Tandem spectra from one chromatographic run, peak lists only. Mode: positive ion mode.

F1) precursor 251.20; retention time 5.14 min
107.0857 = 27, 109.1015 = 58, 111.0807 = 21, 119.0856 = 16, 121.1013 = 36, 123.1169 = 20, 127.1119 = 17, 131.0855 = 10, 133.1010 = 14, 135.1168 = 37, 137.0960 = 49, 141.0908 = 100, 149.0959 = 11, 149.1324 = 12, 151.1117 = 51, 153.1268 = 10, 155.1062 = 15, 191.1795 = 14, 195.1143 = 13, 215.1789 = 10, 233.1899 = 19, 251.1992 = 46

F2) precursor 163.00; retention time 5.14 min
105.0338 = 23, 109.0650 = 3, 116.9664 = 10, 119.0493 = 100, 139.9821 = 55

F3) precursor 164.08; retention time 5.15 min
100.0249 = 2, 105.0338 = 3, 106.0372 = 7, 108.0897 = 1, 113.9639 = 9, 116.9662 = 3, 117.9661 = 6, 119.0492 = 9, 120.0526 = 37, 131.9738 = 1, 139.9820 = 6, 140.9819 = 22, 164.0786 = 100

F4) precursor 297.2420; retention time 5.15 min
107.0857 = 72, 109.1014 = 100, 121.1013 = 93, 123.1169 = 67, 125.0961 = 36, 131.0854 = 23, 133.1011 = 22, 135.0807 = 25, 135.1167 = 76, 137.1325 = 43, 139.1115 = 24, 141.1269 = 28, 145.1011 = 25, 147.1169 = 23, 149.0961 = 45, 149.1324 = 41, 155.1428 = 75, 173.1320 = 33, 233.2261 = 25, 243.2108 = 50, 261.2206 = 99, 279.2315 = 96

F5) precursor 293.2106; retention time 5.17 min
105.0703 = 5, 107.0858 = 7, 109.1015 = 5, 111.0442 = 13, 119.0859 = 5, 121.1013 = 6, 131.0855 = 6, 133.1012 = 6, 135.0802 = 8, 135.1167 = 5, 145.1011 = 5, 149.0961 = 7, 151.1116 = 13, 159.1164 = 5, 163.1117 = 6, 165.1272 = 14, 177.0906 = 5, 177.1271 = 6, 229.1944 = 7, 247.2052 = 17, 275.2000 = 13, 293.2105 = 100

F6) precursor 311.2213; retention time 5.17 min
107.0858 = 16, 109.1015 = 13, 111.0443 = 40, 119.0856 = 10, 121.1013 = 12, 125.0962 = 13, 131.0856 = 14, 133.1009 = 14, 135.0805 = 11, 145.1011 = 9, 149.0959 = 12, 149.1323 = 12, 153.0908 = 9, 153.1272 = 28, 159.1168 = 10, 173.1322 = 10, 181.1589 = 9, 209.1533 = 13, 229.1949 = 33, 247.2053 = 56, 275.2000 = 29, 293.2104 = 100

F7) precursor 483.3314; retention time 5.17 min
107.0857 = 7, 123.0805 = 77, 125.0961 = 33, 135.0804 = 7, 153.0904 = 5, 163.0750 = 7, 171.1013 = 11, 189.1119 = 34, 259.2056 = 6, 277.2150 = 8, 287.1997 = 13, 291.2307 = 8, 293.2107 = 10, 307.2262 = 12, 319.2262 = 9, 383.2939 = 21, 401.3044 = 51, 411.2890 = 21, 419.3152 = 46, 429.2993 = 100, 447.3093 = 59, 465.3204 = 17

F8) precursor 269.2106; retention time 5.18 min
107.0857 = 10, 109.1014 = 14, 113.0964 = 12, 121.1013 = 17, 123.1170 = 12, 125.0962 = 36, 131.0858 = 4, 133.1012 = 3, 135.0803 = 4, 135.1168 = 16, 137.0960 = 4, 141.1274 = 31, 149.0960 = 4, 149.1327 = 6, 153.1271 = 4, 155.1065 = 100, 191.1791 = 4, 205.1951 = 9, 215.1794 = 6, 223.2054 = 21, 233.1894 = 8, 251.2003 = 13

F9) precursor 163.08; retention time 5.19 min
105.0338 = 100, 116.9663 = 3, 119.0492 = 2, 139.9820 = 17

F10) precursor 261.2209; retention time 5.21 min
105.0337 = 6, 107.0856 = 19, 109.1014 = 18, 121.1012 = 23, 131.0855 = 15, 133.1012 = 9, 135.1169 = 15, 145.1011 = 18, 147.1169 = 19, 149.0234 = 58, 149.0959 = 8, 159.1167 = 17, 161.1320 = 9, 163.1113 = 15, 163.1476 = 10, 173.1326 = 15, 187.1480 = 16, 197.0113 = 6, 203.1781 = 7, 217.1953 = 7, 243.2102 = 82, 261.2205 = 100

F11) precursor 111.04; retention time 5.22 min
111.0441 = 31, 111.0806 = 100, 111.0917 = 33

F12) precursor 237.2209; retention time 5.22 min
107.0857 = 33, 109.1014 = 47, 111.0806 = 9, 111.1172 = 17, 113.0601 = 2, 113.0965 = 5, 121.1013 = 64, 123.1168 = 35, 125.0961 = 9, 127.1120 = 5, 135.1167 = 73, 137.1325 = 27, 139.1115 = 7, 149.1324 = 52, 151.1479 = 9, 153.1274 = 2, 163.1479 = 30, 167.1422 = 5, 177.1635 = 12, 219.1765 = 3, 219.2104 = 100, 237.2209 = 99

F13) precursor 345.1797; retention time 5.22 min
215.0440 = 11, 233.0547 = 7, 267.2874 = 2, 289.1171 = 38, 345.1795 = 100

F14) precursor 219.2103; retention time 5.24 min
107.0858 = 39, 109.1012 = 17, 121.0656 = 2, 121.1013 = 48, 123.0236 = 2, 123.1169 = 12, 135.1168 = 65, 137.1323 = 13, 141.0006 = 3, 145.1016 = 3, 149.1322 = 50, 161.1320 = 3, 163.1476 = 29, 173.1321 = 3, 177.1632 = 11, 191.0594 = 4, 195.9413 = 3, 201.1635 = 4, 203.1423 = 5, 219.2099 = 100

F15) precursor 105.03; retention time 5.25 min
101.8494 = 1, 103.0547 = 2, 105.0338 = 100

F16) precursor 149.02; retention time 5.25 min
105.0338 = 100, 121.0284 = 4, 149.0234 = 22

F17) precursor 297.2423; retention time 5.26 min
107.0857 = 52, 109.1013 = 83, 111.0807 = 22, 113.0964 = 27, 119.0856 = 20, 121.1012 = 86, 123.1171 = 52, 125.0963 = 20, 133.1009 = 20, 135.0805 = 21, 135.1168 = 88, 137.1324 = 26, 141.1273 = 43, 149.0960 = 28, 149.1327 = 31, 153.1273 = 29, 155.1428 = 24, 169.1588 = 22, 173.1324 = 28, 243.2101 = 26, 261.2214 = 62, 279.2314 = 100

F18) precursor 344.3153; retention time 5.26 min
105.0337 = 5, 106.0369 = 2, 109.1014 = 11, 111.1171 = 3, 123.1168 = 4, 163.0752 = 5, 164.0787 = 4, 240.2685 = 5, 254.2838 = 19, 266.2838 = 17, 284.2943 = 100

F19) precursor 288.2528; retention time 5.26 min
105.0704 = 11, 107.0856 = 10, 109.1015 = 26, 111.1171 = 21, 119.0854 = 18, 121.1013 = 29, 123.1171 = 21, 133.1013 = 31, 135.1168 = 22, 137.0962 = 14, 137.1327 = 14, 147.1170 = 25, 151.1117 = 13, 151.1482 = 13, 161.1323 = 26, 165.1269 = 12, 175.1480 = 10, 193.1949 = 12, 207.2108 = 6, 217.1948 = 100, 235.2052 = 53, 271.2256 = 14

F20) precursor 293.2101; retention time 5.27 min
105.0701 = 9, 107.0857 = 11, 109.1013 = 14, 119.0856 = 10, 121.0648 = 8, 121.1014 = 16, 127.1117 = 25, 131.0857 = 13, 133.1010 = 7, 135.0806 = 11, 135.1169 = 10, 145.1011 = 10, 147.1167 = 8, 149.0960 = 46, 151.1116 = 22, 163.1115 = 24, 179.1428 = 51, 209.1169 = 8, 229.1948 = 10, 247.2053 = 88, 275.2004 = 29, 293.2097 = 100

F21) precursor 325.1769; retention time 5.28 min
110.9844 = 3, 138.9789 = 30, 156.9895 = 100, 213.0520 = 20

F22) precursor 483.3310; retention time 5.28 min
107.0855 = 3, 109.0650 = 45, 109.1014 = 3, 125.0962 = 7, 135.0804 = 3, 139.1116 = 3, 171.1010 = 3, 189.1119 = 6, 259.2050 = 3, 277.2158 = 5, 303.1949 = 4, 321.2418 = 7, 333.2416 = 3, 373.3087 = 3, 383.2936 = 13, 393.2789 = 6, 401.3043 = 58, 411.2885 = 24, 419.3149 = 41, 429.2993 = 100, 447.3096 = 50, 465.3206 = 10

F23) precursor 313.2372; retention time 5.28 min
107.0856 = 20, 109.1014 = 48, 119.0858 = 19, 121.1013 = 21, 123.1170 = 18, 125.0966 = 14, 127.1116 = 29, 133.1011 = 17, 135.1167 = 18, 141.1272 = 35, 147.1169 = 10, 149.1326 = 10, 155.1064 = 23, 161.1321 = 16, 169.1222 = 40, 183.1377 = 20, 207.1379 = 20, 231.2110 = 17, 249.2213 = 26, 277.2156 = 39, 295.2263 = 11, 313.2354 = 100

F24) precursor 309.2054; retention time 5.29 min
107.0857 = 32, 109.1015 = 30, 111.0807 = 9, 113.0963 = 8, 119.0858 = 9, 125.0961 = 23, 133.1011 = 8, 135.0802 = 20, 149.0594 = 7, 151.1115 = 15, 153.0904 = 16, 165.0908 = 100, 171.1012 = 27, 177.1270 = 14, 179.1064 = 89, 179.1425 = 8, 193.1223 = 65, 205.1586 = 9, 245.1897 = 65, 263.2007 = 30, 273.1843 = 16, 291.1951 = 80

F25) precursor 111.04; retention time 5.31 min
111.0444 = 34, 111.0805 = 100, 111.0918 = 31

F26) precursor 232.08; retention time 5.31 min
105.0338 = 100, 106.0372 = 3, 160.9899 = 2, 179.0012 = 14, 197.0119 = 66, 198.0156 = 2, 215.0224 = 24

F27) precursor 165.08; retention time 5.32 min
105.0338 = 77, 106.0371 = 78, 107.0396 = 89, 109.1014 = 2, 116.9660 = 2, 119.0854 = 2, 141.9783 = 17, 147.1166 = 3, 165.0808 = 100

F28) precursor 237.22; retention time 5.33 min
107.0858 = 28, 109.1014 = 41, 111.0808 = 10, 111.1171 = 14, 113.0964 = 2, 121.1014 = 52, 123.1169 = 33, 125.0960 = 8, 125.1325 = 2, 135.1168 = 74, 137.1324 = 24, 139.1119 = 8, 149.1324 = 46, 151.1477 = 7, 153.1272 = 5, 163.1481 = 37, 167.1430 = 5, 173.1009 = 2, 177.1634 = 12, 182.1059 = 3, 219.2105 = 100, 237.2209 = 90

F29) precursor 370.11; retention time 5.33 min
105.0338 = 100, 106.0373 = 4, 130.9790 = 3, 163.0752 = 52, 164.0787 = 3, 182.9740 = 2, 235.0050 = 9, 253.0152 = 15, 317.0104 = 2, 339.0307 = 3, 357.0412 = 7

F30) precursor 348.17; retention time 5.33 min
105.0338 = 100, 106.0375 = 2, 109.1019 = 3, 163.0752 = 54, 164.0786 = 3, 197.0116 = 15, 199.0650 = 2, 209.0641 = 2, 215.0227 = 6, 229.0746 = 6, 295.0845 = 13, 313.0959 = 3, 330.2059 = 2, 335.1874 = 10

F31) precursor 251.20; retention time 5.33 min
105.0704 = 3, 107.0858 = 15, 109.1014 = 26, 121.1010 = 26, 123.0806 = 3, 123.1167 = 11, 133.0647 = 100, 133.1009 = 3, 135.1169 = 19, 137.1320 = 3, 141.1275 = 3, 149.1324 = 13, 152.0464 = 3, 169.1582 = 10, 181.1227 = 3, 183.1740 = 3, 189.1629 = 3, 191.1792 = 42, 205.1949 = 5, 215.1797 = 5, 233.1898 = 14, 251.1989 = 13

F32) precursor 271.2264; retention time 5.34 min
107.0854 = 19, 109.1015 = 100, 111.0807 = 16, 111.1170 = 53, 119.0856 = 18, 121.1014 = 39, 123.1170 = 81, 133.1010 = 29, 135.1168 = 55, 137.1323 = 45, 147.1167 = 38, 149.1322 = 24, 151.1117 = 15, 151.1477 = 28, 161.1321 = 39, 175.1480 = 17, 179.1431 = 16, 207.2109 = 36, 217.1949 = 45, 225.2208 = 22, 235.2051 = 14, 271.2268 = 38

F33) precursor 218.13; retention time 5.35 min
105.0338 = 6, 132.0618 = 5, 137.0542 = 5, 137.0723 = 12, 140.0775 = 7, 146.0601 = 4, 146.0772 = 28, 155.0824 = 14, 156.0735 = 5, 163.1054 = 6, 164.1140 = 18, 168.0985 = 19, 172.1113 = 19, 173.1190 = 29, 177.1035 = 34, 181.1162 = 40, 186.1085 = 82, 190.1214 = 6, 194.9434 = 20, 195.1138 = 100, 203.0583 = 6, 204.1193 = 15

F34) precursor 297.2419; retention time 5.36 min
107.0859 = 39, 109.1013 = 48, 121.1013 = 51, 123.1169 = 33, 125.0962 = 100, 131.0857 = 13, 133.1015 = 12, 135.0807 = 16, 135.1169 = 36, 137.1323 = 16, 139.1114 = 23, 141.1275 = 41, 149.1326 = 21, 153.1271 = 18, 169.1583 = 16, 171.1011 = 15, 183.1378 = 77, 189.1118 = 27, 243.2090 = 17, 251.2367 = 37, 261.2212 = 30, 279.2313 = 47

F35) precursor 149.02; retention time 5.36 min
105.0338 = 100, 107.0858 = 2, 121.0285 = 7, 131.0491 = 2, 149.0233 = 41

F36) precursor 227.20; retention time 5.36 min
107.0858 = 50, 109.1015 = 65, 111.0811 = 27, 111.1171 = 35, 115.0754 = 6, 121.1014 = 70, 123.0808 = 6, 123.1170 = 20, 125.0961 = 35, 127.0759 = 5, 127.1118 = 5, 133.1012 = 5, 135.1167 = 100, 139.1115 = 28, 149.1325 = 46, 151.1115 = 7, 153.1273 = 27, 167.1429 = 9, 189.1123 = 5, 191.1793 = 90, 209.1894 = 28, 227.2008 = 25

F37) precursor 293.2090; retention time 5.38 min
107.0858 = 10, 109.1015 = 5, 117.0701 = 5, 119.0855 = 5, 121.1012 = 7, 123.1171 = 9, 125.0597 = 5, 131.0854 = 6, 133.1010 = 5, 135.0802 = 12, 135.1167 = 6, 141.1272 = 20, 145.1012 = 6, 149.0966 = 9, 151.1116 = 8, 163.1113 = 6, 177.1272 = 6, 193.1586 = 11, 229.1938 = 6, 247.2054 = 73, 275.2000 = 16, 293.2088 = 100

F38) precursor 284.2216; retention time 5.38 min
105.0701 = 8, 107.0857 = 48, 119.0855 = 2, 133.1010 = 7, 189.1635 = 16, 207.1741 = 100, 235.1689 = 6

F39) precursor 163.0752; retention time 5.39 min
105.0338 = 100, 139.9820 = 16, 163.0751 = 37

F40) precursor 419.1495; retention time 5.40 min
105.0337 = 20, 149.0596 = 84, 209.0594 = 21, 253.0854 = 100

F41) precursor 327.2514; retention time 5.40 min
105.0701 = 4, 107.0856 = 7, 109.1014 = 12, 111.1173 = 6, 119.0855 = 7, 121.1013 = 8, 123.1167 = 5, 125.0960 = 5, 133.1011 = 11, 135.1165 = 5, 137.0959 = 4, 147.1169 = 8, 149.1323 = 4, 151.1117 = 4, 161.1323 = 6, 165.1264 = 4, 175.1474 = 4, 245.2252 = 4, 266.2558 = 6, 291.2310 = 5, 309.2420 = 8, 327.2500 = 100

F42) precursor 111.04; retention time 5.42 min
111.0444 = 60, 111.0807 = 100, 111.0920 = 36

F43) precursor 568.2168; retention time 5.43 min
105.0337 = 14, 149.0596 = 100, 193.0857 = 13

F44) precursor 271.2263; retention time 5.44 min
105.0701 = 9, 107.0858 = 24, 109.1014 = 67, 111.1170 = 24, 113.0963 = 64, 119.0858 = 20, 121.1014 = 25, 123.1169 = 30, 127.1117 = 100, 133.1012 = 27, 135.1166 = 21, 137.1324 = 17, 147.1167 = 24, 151.1117 = 15, 151.1481 = 13, 161.1323 = 21, 165.1273 = 10, 175.1482 = 8, 207.2100 = 13, 217.1951 = 41, 225.2209 = 17, 235.2051 = 17

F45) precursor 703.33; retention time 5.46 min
105.0337 = 27, 106.0369 = 5, 163.0751 = 100, 164.0784 = 30, 261.0236 = 4

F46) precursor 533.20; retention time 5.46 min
105.0337 = 100, 106.0368 = 2, 163.0751 = 67, 164.0784 = 2, 179.0012 = 2, 197.0118 = 11, 209.0647 = 3, 215.0218 = 3, 240.0907 = 3, 295.0846 = 4, 301.1086 = 8, 341.0686 = 4, 362.1277 = 2, 381.1000 = 32, 399.1109 = 18, 503.1366 = 78, 504.1407 = 8, 521.1476 = 5

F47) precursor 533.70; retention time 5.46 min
105.0338 = 100, 106.0370 = 7, 163.0751 = 65, 164.0785 = 8, 179.0010 = 2, 197.0119 = 12, 209.0643 = 3, 215.0224 = 4, 240.0901 = 2, 295.0847 = 4, 301.1087 = 7, 341.0695 = 4, 381.1003 = 29, 382.1038 = 8, 399.1109 = 16, 400.1137 = 3, 503.1368 = 64, 504.1404 = 20, 521.1495 = 4

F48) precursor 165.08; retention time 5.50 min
105.0338 = 79, 106.0371 = 79, 107.0396 = 100, 119.0855 = 2, 141.9781 = 3, 147.1165 = 3, 165.0809 = 100

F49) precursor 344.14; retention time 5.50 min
105.0338 = 100, 106.0371 = 52, 163.0752 = 97, 164.0786 = 94

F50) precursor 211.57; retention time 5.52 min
105.0338 = 100, 106.0371 = 3, 160.9902 = 2, 163.0750 = 6, 179.0012 = 16, 197.0119 = 75

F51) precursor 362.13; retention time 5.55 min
105.0337 = 100, 106.0370 = 25, 107.0392 = 6, 163.0751 = 88, 164.0785 = 66, 165.0809 = 44, 179.0011 = 3, 197.0117 = 12, 215.0227 = 4, 295.0843 = 2, 301.0380 = 4, 319.0474 = 4

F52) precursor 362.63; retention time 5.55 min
105.0338 = 100, 106.0371 = 25, 107.0391 = 5, 163.0751 = 85, 164.0785 = 59, 165.0809 = 37, 179.0008 = 3, 197.0119 = 13, 215.0223 = 6, 295.0842 = 2, 301.0387 = 3, 319.0491 = 4, 321.2360 = 3

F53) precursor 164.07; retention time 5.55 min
105.0338 = 38, 106.0371 = 100

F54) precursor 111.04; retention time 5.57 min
111.0443 = 22, 111.0807 = 100, 111.0921 = 22, 111.1170 = 8

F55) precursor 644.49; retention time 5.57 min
111.1170 = 8, 113.1328 = 2, 117.0912 = 12, 131.0703 = 6, 133.0858 = 100, 175.0964 = 2, 177.1118 = 21, 221.1377 = 2, 447.3444 = 2

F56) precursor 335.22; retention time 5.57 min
149.0591 = 1, 151.0961 = 1, 164.9998 = 1, 169.1228 = 1, 189.0353 = 1, 193.0835 = 3, 250.0651 = 1, 251.0720 = 1, 264.0794 = 2, 265.0892 = 1, 281.0987 = 1, 283.1138 = 2, 285.1311 = 1, 329.1194 = 1, 331.1349 = 6, 333.1504 = 16, 335.2185 = 100

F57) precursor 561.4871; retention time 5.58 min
109.1013 = 38, 119.0857 = 11, 121.1013 = 15, 123.1168 = 23, 135.1167 = 14, 137.1324 = 16, 151.1479 = 15, 165.1635 = 12, 173.1323 = 14, 209.1531 = 11, 293.2467 = 23, 307.2623 = 31, 321.2783 = 26, 391.3561 = 14, 405.3722 = 27, 419.3876 = 28, 445.3621 = 12, 449.3618 = 12, 463.3772 = 17, 525.4658 = 16, 543.4763 = 42, 561.4865 = 100

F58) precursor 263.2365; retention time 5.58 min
105.0703 = 15, 107.0858 = 16, 109.1014 = 62, 119.0857 = 20, 121.1012 = 26, 123.1169 = 31, 133.1012 = 36, 135.1169 = 25, 137.1325 = 13, 147.1168 = 27, 149.1324 = 23, 151.1481 = 9, 161.1322 = 26, 163.1480 = 21, 165.1637 = 16, 175.1481 = 26, 177.1632 = 6, 179.1790 = 9, 189.1637 = 17, 219.2102 = 7, 245.2260 = 92, 263.2365 = 100

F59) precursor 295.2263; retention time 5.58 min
105.0701 = 35, 107.0858 = 52, 109.1014 = 38, 111.0807 = 28, 119.0856 = 39, 121.1013 = 45, 123.0804 = 48, 123.1168 = 26, 133.1013 = 52, 135.1169 = 41, 139.0750 = 24, 147.1166 = 49, 149.1325 = 30, 151.1115 = 68, 161.1323 = 43, 165.1272 = 39, 179.1428 = 30, 231.2103 = 40, 249.2208 = 39, 259.2048 = 30, 277.2158 = 100, 295.2274 = 26

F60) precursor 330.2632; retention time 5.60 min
105.0701 = 17, 107.0857 = 35, 109.1013 = 27, 111.0806 = 100, 121.1013 = 32, 123.0804 = 52, 123.1168 = 23, 129.0909 = 23, 133.1010 = 41, 135.1169 = 39, 139.0751 = 37, 147.1168 = 36, 149.1325 = 30, 157.0858 = 63, 161.1324 = 32, 175.0965 = 70, 175.1472 = 18, 179.1427 = 18, 231.2104 = 40, 249.2208 = 29, 277.2158 = 61, 295.2271 = 20

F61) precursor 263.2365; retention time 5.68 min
105.0700 = 12, 107.0858 = 23, 109.1014 = 55, 119.0857 = 23, 121.1013 = 27, 123.1169 = 29, 133.1012 = 29, 135.1166 = 21, 137.1322 = 11, 147.1167 = 27, 149.1324 = 22, 151.1480 = 10, 161.1322 = 28, 163.1479 = 18, 165.1637 = 17, 175.1482 = 22, 179.1800 = 10, 189.1636 = 12, 199.0643 = 10, 219.2107 = 9, 245.2261 = 100, 263.2365 = 88

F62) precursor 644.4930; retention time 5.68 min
111.1171 = 8, 113.1328 = 3, 117.0912 = 13, 131.0703 = 4, 133.0859 = 100, 177.1119 = 19, 221.1383 = 2

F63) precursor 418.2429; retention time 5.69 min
123.0076 = 9, 141.0181 = 40, 159.0287 = 45, 169.0130 = 61, 187.0236 = 100, 197.0080 = 2, 197.0807 = 3, 215.0184 = 33, 225.0754 = 8, 243.0859 = 9, 271.0807 = 6

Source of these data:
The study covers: Homo sapiens, Felis catus
Instrument: qExactive
Method: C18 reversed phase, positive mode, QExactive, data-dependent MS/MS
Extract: 70% methanol swab extract
Project: Fermentation Festival Samples GNPS
Repository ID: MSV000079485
